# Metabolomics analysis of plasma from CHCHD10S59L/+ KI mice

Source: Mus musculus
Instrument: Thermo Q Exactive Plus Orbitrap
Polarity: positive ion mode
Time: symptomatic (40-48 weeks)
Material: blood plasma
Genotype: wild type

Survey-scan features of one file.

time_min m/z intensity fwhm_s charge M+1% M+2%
2.66 222.098 2.8e6 15 1 8 -
2.66 177.103 2.1e6 10 - - -
2.66 156.102 1.8e6 8 - - -
2.66 395.255 1.4e6 5 1 20 -
2.66 257.075 1.3e6 3 - - -
2.66 280.140 9.7e5 6 - - -
2.66 312.131 9.1e5 5 - - -
2.66 301.130 7.2e5 13 - - -
2.66 165.091 6.2e5 9 - - -
2.67 327.202 3.6e6 10 - - -
2.67 208.072 1.6e6 8 - - -
2.67 152.057 1.4e6 9 - - -
2.67 205.090 9.5e5 12 - - -
2.67 137.096 9.1e5 7 - - -
2.67 263.075 8.4e5 4 - - -
2.67 277.090 7.6e5 4 - - -
2.67 190.062 7.1e5 7 - - -
2.67 256.105 6.9e5 6 - - -
2.67 157.134 5.0e5 13 - - -
2.67 156.066 5.4e5 15 - - -
2.68 285.145 8.7e5 10 1 19 -
2.68 139.076 6.2e5 8 - - -
2.68 195.077 6.1e5 11 - - -
2.68 232.119 1.7e6 12 - - -
2.69 216.124 2.5e6 7 - - -
2.69 98.061 6.0e5 18 - - -
2.70 96.045 9.0e5 19 - - -
2.70 328.206 5.9e5 8 - - -
2.70 274.129 5.5e5 11 - - -
2.70 185.093 1.0e6 11 - - -
2.70 527.851 8.7e5 2 1 32 -
2.70 504.835 7.0e5 2 - - -
2.70 494.813 6.2e5 2 - - -
2.70 486.824 6.2e5 1 - - -
2.71 364.123 1.9e6 2 1 13 -
2.71 155.107 2.2e6 54 - - -
2.71 231.135 1.2e6 9 - - -
2.72 260.054 5.9e5 10 - - -
2.72 244.080 3.2e6 9 - - -
2.72 246.078 6.0e5 9 1 28 -
